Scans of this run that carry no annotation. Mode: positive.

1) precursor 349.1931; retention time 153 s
strong (>30%): 157.109 195.130 195.935 212.979 225.983 227.926 228.997 230.965 239.012 240.976 247.088 257.970 267.125 270.918 270.947 273.954 283.910 286.926 304.026 308.914 308.963 341.241

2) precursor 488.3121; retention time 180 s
strong (>30%): 248.097 413.267 414.269 470.290
medium (5-30%): 144.092 217.103 255.089 255.124 263.116 271.141 275.001 307.161 333.045 350.159 351.169 407.158 412.994 413.338 446.967 471.291 485.236 485.789

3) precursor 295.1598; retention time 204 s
strong (>30%): 95.052 122.036 150.102 160.132 164.001 164.077 204.885 208.114 209.077 212.066 223.170 226.175 230.246 231.165 239.253 261.145 263.123 270.326 279.233 280.254 293.175 293.241

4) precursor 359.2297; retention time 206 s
strong (>30%): 133.099 226.957 241.156 283.162 299.199 315.171 321.185 329.214 357.205
medium (5-30%): 143.069 164.123 196.044 198.083 201.139 219.070 237.170 237.222 238.134 250.110 280.854 287.247 317.210

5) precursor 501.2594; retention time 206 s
strong (>30%): 441.226 442.226
medium (5-30%): 122.102 132.872 140.123 145.133 154.981 183.015 204.094 263.125 291.163 328.950 345.227 347.112 362.235 372.176 377.180 389.728 411.956 430.915 439.200 463.232

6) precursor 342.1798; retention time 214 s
strong (>30%): 116.898 133.081 150.876 152.144 161.093 170.038 173.131 178.100 186.035 188.038 193.085 217.121 229.154 231.092 263.162 266.176 267.074 267.844 286.159 289.214 301.140 340.238

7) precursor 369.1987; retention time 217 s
strong (>30%): 145.026 169.101 169.928 187.182 189.096 207.096 207.136 221.116 225.042 227.056 235.140 238.761 251.127 289.999 293.211 330.171 333.100 333.199 345.116 347.932 349.147 367.207

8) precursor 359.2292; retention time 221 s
strong (>30%): 281.172 282.174
medium (5-30%): 102.851 121.065 133.099 144.810 145.102 177.095 195.097 207.099 208.101 211.060 239.034 245.165 255.993 258.159 297.140 312.201 343.255 345.190 357.204 357.252

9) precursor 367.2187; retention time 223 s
strong (>30%): 207.098 333.203
medium (5-30%): 166.095 167.058 181.082 193.084 195.102 208.103 211.063 220.108 221.115 233.114 279.120 334.204 347.119 365.157
weak (<5%): 86.880 184.137 185.088 277.960 288.104 327.238

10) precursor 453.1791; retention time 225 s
strong (>30%): 143.088 186.119 211.063 217.089 229.075 247.087 270.103 281.171 311.993 315.186 397.202 404.829 421.764
medium (5-30%): 207.096 211.113 230.185 285.143 287.173 292.111 310.729 354.188 451.185

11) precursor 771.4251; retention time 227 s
strong (>30%): 437.191
medium (5-30%): 336.074 383.211 438.194 439.192 453.164
weak (<5%): 190.057 263.150 296.129 315.158 321.107 335.217 348.185 355.152 359.226 395.169 419.133 462.153 486.107 517.026 559.793 563.940

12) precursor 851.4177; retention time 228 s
strong (>30%): 437.192 438.195
medium (5-30%): 117.092 142.936 213.096 226.954 304.131 332.131 382.339 393.202 423.061 433.684 435.212 436.935 453.162 546.254 558.781 640.031 699.773 739.625 767.078 849.420

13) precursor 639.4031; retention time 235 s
strong (>30%): 331.188 332.191
medium (5-30%): 225.052 266.145 304.159 305.125 323.828 329.211 330.176 333.194 334.156 335.214 343.186 349.201 351.198 361.159 364.162 365.160 407.084 427.194 446.258 487.148

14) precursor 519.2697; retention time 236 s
strong (>30%): 459.237
medium (5-30%): 457.224 460.241 461.241
weak (<5%): 137.984 169.103 208.103 210.113 212.064 227.139 275.128 277.172 287.107 290.055 308.150 353.213 383.215 399.208 447.441 452.828 458.219 516.141

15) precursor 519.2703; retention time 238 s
strong (>30%): 459.236 460.236
medium (5-30%): 461.242
weak (<5%): 168.099 185.100 227.142 245.113 267.181 277.984 287.128 333.128 354.212 363.023 367.187 383.213 384.229 385.228 389.057 442.234 458.256 480.485 495.051

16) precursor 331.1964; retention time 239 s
strong (>30%): 95.049 115.053 129.050 147.113 151.074 152.983 155.003 177.948 192.935 207.130 232.926 245.112 251.182 253.122 258.956 261.090 267.174 274.180 291.183 307.028 315.184 329.170

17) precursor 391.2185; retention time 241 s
strong (>30%): 287.162 303.119 357.208
medium (5-30%): 135.080 150.065 151.036 188.079 191.070 193.084 199.074 205.081 231.097 247.129 257.113 269.148 285.110 304.125 305.129 331.192 358.200 359.215 389.246

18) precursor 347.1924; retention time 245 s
strong (>30%): 190.061
medium (5-30%): 113.098 175.114 183.112 189.055 191.065 191.787 201.062 218.056 226.092 245.078 246.084 247.092 263.078 267.207 271.007 271.164 285.228 329.179 330.185 344.231 345.203

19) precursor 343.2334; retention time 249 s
strong (>30%): 190.061 267.210 285.219
medium (5-30%): 105.073 171.116 183.111 208.067 211.148 212.084 213.124 224.161 226.132 228.134 245.079 257.228 272.119 272.145 286.227 299.119 327.230 335.181 341.226

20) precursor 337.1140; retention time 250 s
strong (>30%): 190.061 191.068 335.218
medium (5-30%): 119.086 127.075 140.088 143.087 147.081 165.073 184.077 206.087 214.925 243.135 245.079 257.977 258.278 266.079 279.166 299.173 301.140 301.222 317.214

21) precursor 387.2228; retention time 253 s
strong (>30%): 347.184 348.186
medium (5-30%): 217.089 225.990 245.079 263.090 307.185 330.173 365.196 385.233
weak (<5%): 175.077 189.802 216.055 235.064 260.095 308.195 310.933 326.166 332.207 345.191 356.192 366.195

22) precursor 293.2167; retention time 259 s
strong (>30%): 128.064 163.105 193.083 275.199 291.161 291.191
medium (5-30%): 135.118 142.090 174.031 187.008 199.115 205.012 205.127 226.957 232.917 250.929 257.063 257.111 266.072 271.062 277.174 289.969

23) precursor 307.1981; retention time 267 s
strong (>30%): 95.049 121.101 140.140 150.097 153.056 165.060 168.079 168.101 178.094 178.999 193.134 207.176 209.028 213.209 214.915 230.886 230.962 237.063 266.075 290.172 305.159 305.208

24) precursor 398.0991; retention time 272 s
strong (>30%): 156.138 334.144 336.145
medium (5-30%): 140.143 165.086 179.007 207.096 219.179 225.123 249.150 300.017 302.021 308.086 318.023 321.162 327.182 329.172 335.146 339.193 395.244 396.254 396.296

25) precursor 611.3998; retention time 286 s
strong (>30%): 211.065 229.074 247.086 307.157 325.170 343.177
medium (5-30%): 216.072 217.076 230.080 239.092 257.108 258.107 275.116 308.164 323.129 323.153 326.174 331.181 341.170 344.183 383.177 479.278

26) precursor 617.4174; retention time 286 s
strong (>30%): 331.183 332.189
medium (5-30%): 145.023 159.038 187.073 191.129 229.072 229.092 244.810 257.112 258.119 285.751 309.192 310.210 313.173 315.182 329.166 333.202 334.198 371.228 384.162 430.184

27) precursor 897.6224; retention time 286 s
strong (>30%): 211.062 229.076 307.159 325.169 343.180 383.175 479.267 611.379 612.385
medium (5-30%): 212.070 247.084 275.121 308.156 313.173 326.171 331.186 344.185 411.206 508.299 575.370 613.386 617.392

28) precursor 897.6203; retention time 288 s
strong (>30%): 211.065 229.075 307.157 325.170 611.384 612.387
medium (5-30%): 225.081 241.078 243.087 247.087 257.106 313.171 323.151 326.170 331.183 343.179 344.179 383.173 384.177 479.266 613.383 617.394

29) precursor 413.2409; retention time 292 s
strong (>30%): 211.065 229.074 247.092 307.157 309.201 325.167 344.183
medium (5-30%): 155.105 209.080 271.210 287.164 308.166 338.135 339.131 343.175 345.187 354.234 371.171 389.807 395.149 405.293 411.134

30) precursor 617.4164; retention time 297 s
strong (>30%): 229.082 331.185 332.190
medium (5-30%): 207.102 217.081 230.085 309.203 313.174 315.191 333.201 334.210
weak (<5%): 103.981 117.989 159.038 171.006 264.134 296.111 310.213 314.185 319.173 332.138 349.150

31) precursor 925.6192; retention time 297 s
strong (>30%): 229.080 313.174 331.182 639.379 640.392 922.004
medium (5-30%): 217.079 230.073 247.083 273.140 314.176 325.167 332.166 343.180 349.172 353.166 355.183 357.144 383.171 479.273 611.405 634.357

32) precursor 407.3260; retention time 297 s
strong (>30%): 207.100 309.204
medium (5-30%): 135.111 144.956 161.089 178.092 181.074 199.053 211.056 211.148 213.015 219.064 229.076 247.084 251.087 268.206 285.220 304.116 305.242 310.207 389.302 405.252

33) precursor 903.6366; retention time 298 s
strong (>30%): 229.079 313.177 331.185 617.398 618.403
medium (5-30%): 159.041 211.068 215.057 217.080 230.086 233.067 248.090 308.160 309.159 314.180 325.171 332.186 333.196 343.179 344.182 347.174 619.401

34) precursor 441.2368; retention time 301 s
strong (>30%): 381.205 382.207
medium (5-30%): 331.189 383.211 399.210
weak (<5%): 125.100 140.058 171.126 183.072 195.117 199.144 205.042 205.199 251.206 300.763 307.154 323.258 325.178 367.931 371.812 383.240 400.209

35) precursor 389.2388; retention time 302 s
strong (>30%): 207.099 309.202
medium (5-30%): 119.047 149.093 153.052 155.108 188.093 193.065 208.107 213.073 225.111 229.076 233.027 235.091 248.091 260.141 291.198 292.184 301.143 310.211 349.173 387.251

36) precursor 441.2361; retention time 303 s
strong (>30%): 381.204
medium (5-30%): 382.207 399.210
weak (<5%): 229.075 383.213 400.216

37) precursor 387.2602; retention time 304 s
strong (>30%): 309.203
medium (5-30%): 149.095 207.099 291.191 301.138 310.207 311.208 325.166 327.226 385.235
weak (<5%): 167.102 178.106 206.942 229.072 260.130 260.152 271.217 288.081 327.166 347.183 348.244 367.205

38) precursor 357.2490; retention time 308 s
strong (>30%): 107.088 122.036 135.121 145.062 145.102 157.101 161.101 174.996 200.133 209.181 215.140 237.097 243.084 243.141 261.147 263.188 277.234 288.917 299.199 307.217 325.247 355.190

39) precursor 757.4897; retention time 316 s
strong (>30%): 226.955 664.791 682.154 692.977
medium (5-30%): 209.091 214.129 216.980 229.109 305.048 324.992 329.236 343.222 349.065 401.229 416.216 558.932 569.046 598.987 630.076 666.804 688.280 688.646

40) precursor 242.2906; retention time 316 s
strong (>30%): 105.071 128.951 143.105 143.997 145.066 145.101 162.972 175.093 180.982 183.975 198.992 206.032 209.996 211.122 213.980 218.040 218.102 221.110 225.990 228.122 229.076 240.032

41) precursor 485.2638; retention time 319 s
strong (>30%): 423.215 425.229 426.232
medium (5-30%): 365.211 424.219 427.237 483.227
weak (<5%): 157.094 179.079 179.967 229.077 255.213 280.218 289.136 309.198 362.674 369.054 400.138 408.043 421.270 424.173 442.193

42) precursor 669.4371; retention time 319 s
strong (>30%): 113.025 175.009 206.124 223.038 235.137 305.194 310.184 325.218 357.034 367.217 375.212 381.191 383.172 399.127 409.194 468.903 483.057 511.110 540.677 597.089 648.457 667.328

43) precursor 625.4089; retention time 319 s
strong (>30%): 165.093 167.035 169.101 217.104 243.147 264.180 286.149 292.200 323.165 325.160 331.141 341.058 341.194 398.972 441.097 466.347 493.161 544.882 580.094 584.098 623.287 623.319

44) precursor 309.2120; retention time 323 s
strong (>30%): 179.068 207.099
medium (5-30%): 149.029 149.095 167.108 177.049 178.063 180.074 181.073 191.146 206.103 230.143 231.174 233.191 267.070 277.161 291.190 306.941 307.122 307.152 307.194 307.226

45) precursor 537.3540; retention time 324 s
strong (>30%): 151.069 165.063 199.095 201.100 255.058 262.920 263.117 269.126 270.849 306.328 313.038 333.172 339.109 341.216 357.236 379.138 421.143 422.856 472.798 508.275 519.980 528.497

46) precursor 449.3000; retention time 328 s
strong (>30%): 105.073 107.047 194.059 201.072 207.171 212.771 214.924 230.074 290.023 293.030 305.002 337.169 341.223 362.211 364.028 367.022 370.190 371.159 384.169 401.209 406.092 407.175

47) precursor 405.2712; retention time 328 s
strong (>30%): 175.067 197.059 205.082 209.155 229.163 233.099 247.126 248.069 259.132 264.882 274.154 293.126 300.911 301.122 311.087 325.078 326.112 344.673 345.203 362.170 371.167 382.151

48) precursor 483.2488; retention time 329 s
strong (>30%): 423.217 425.232
medium (5-30%): 363.182 365.215 381.213 424.217 426.238
weak (<5%): 129.073 131.084 184.120 211.160 224.118 247.095 261.152 262.166 284.935 310.905 336.940 384.915 407.160 480.237 481.277

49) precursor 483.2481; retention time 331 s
strong (>30%): 423.214 424.216 425.232
medium (5-30%): 109.099 143.083 145.105 166.085 195.209 211.111 238.171 269.064 274.741 277.181 278.894 279.085 313.102 320.983 365.203 394.181 408.409 430.871 469.175

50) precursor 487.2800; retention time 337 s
strong (>30%): 425.231 427.246
medium (5-30%): 133.065 135.044 181.095 187.087 288.921 314.268 365.204 367.224 368.228 411.265 419.171 424.209 424.245 425.155 426.230 428.250 429.258 430.168 442.207 485.242

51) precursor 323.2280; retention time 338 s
strong (>30%): 163.110 166.095 235.129
medium (5-30%): 141.150 149.141 164.112 181.083 181.123 195.094 207.101 208.100 209.119 221.114 247.179 253.280 265.216 278.226 282.246 291.955 305.212 320.056 321.209

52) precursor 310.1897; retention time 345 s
strong (>30%): 207.100
medium (5-30%): 133.119 151.035 161.953 163.110 165.053 165.124 169.129 208.098 227.052 230.892 240.007 243.072 247.176 256.046 259.170 267.232 269.101 289.870 293.161 305.262 307.151

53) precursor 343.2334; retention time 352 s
strong (>30%): 341.207
medium (5-30%): 120.059 121.064 127.100 165.139 195.045 203.069 225.777 231.095 232.747 233.160 263.131 281.114 281.147 283.217 290.074 302.252 304.940 318.232 325.212 326.180 340.675

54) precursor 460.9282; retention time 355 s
strong (>30%): 132.976 134.979 183.997 255.952 257.949 272.982 426.944 458.923
medium (5-30%): 185.007 226.954 245.973 274.972 313.257 324.956 368.347 376.176 381.257 400.212 415.210 425.937 426.983 459.267

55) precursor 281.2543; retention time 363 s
strong (>30%): 245.226 263.238 279.193
medium (5-30%): 95.088 97.064 109.102 111.117 141.089 149.024 149.131 151.111 151.147 153.127 161.136 165.126 175.148 179.143 179.177 189.162 246.231 279.094 279.232

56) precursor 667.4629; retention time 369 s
strong (>30%): 257.106 275.122 335.189 353.201 371.212
medium (5-30%): 144.100 195.070 237.944 239.095 245.107 258.108 276.113 296.201 336.198 348.185 354.202 355.195 427.243 438.172 439.234 535.336 536.355

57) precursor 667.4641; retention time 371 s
strong (>30%): 239.095 257.106 258.111 275.117 335.190 353.198 371.211 439.237
medium (5-30%): 209.085 213.090 240.097 245.115 253.118 276.120 279.182 336.198 354.207 372.218 427.237 440.248 535.331 665.412

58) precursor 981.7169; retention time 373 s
strong (>30%): 239.095 257.106 275.116 335.190 353.200 371.211 535.329 667.444 668.448
medium (5-30%): 225.078 245.108 258.111 276.121 336.185 341.204 354.199 355.201 359.215 372.213 439.237 536.339 673.464

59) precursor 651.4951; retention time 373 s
strong (>30%): 235.131 337.235
medium (5-30%): 338.237
weak (<5%): 236.135 335.189 339.242

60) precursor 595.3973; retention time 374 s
strong (>30%): 129.066 167.079 183.142 205.082 230.107 271.147 275.124 281.118 281.168 297.243 309.261 315.165 337.231 360.154 389.230 393.284 400.217 434.177 469.237 509.284 558.503 593.487

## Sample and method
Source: Cyanobacteria
Mass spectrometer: maXis
Preparation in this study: Cyanobacterial extracts fractionated in 96-well plates, analyzed by LC-ESI-qToF MS/MS on a maXis instrument.
Method: LC-ESI-qToF MS/MS, maXis
Study: Cyanobacteria
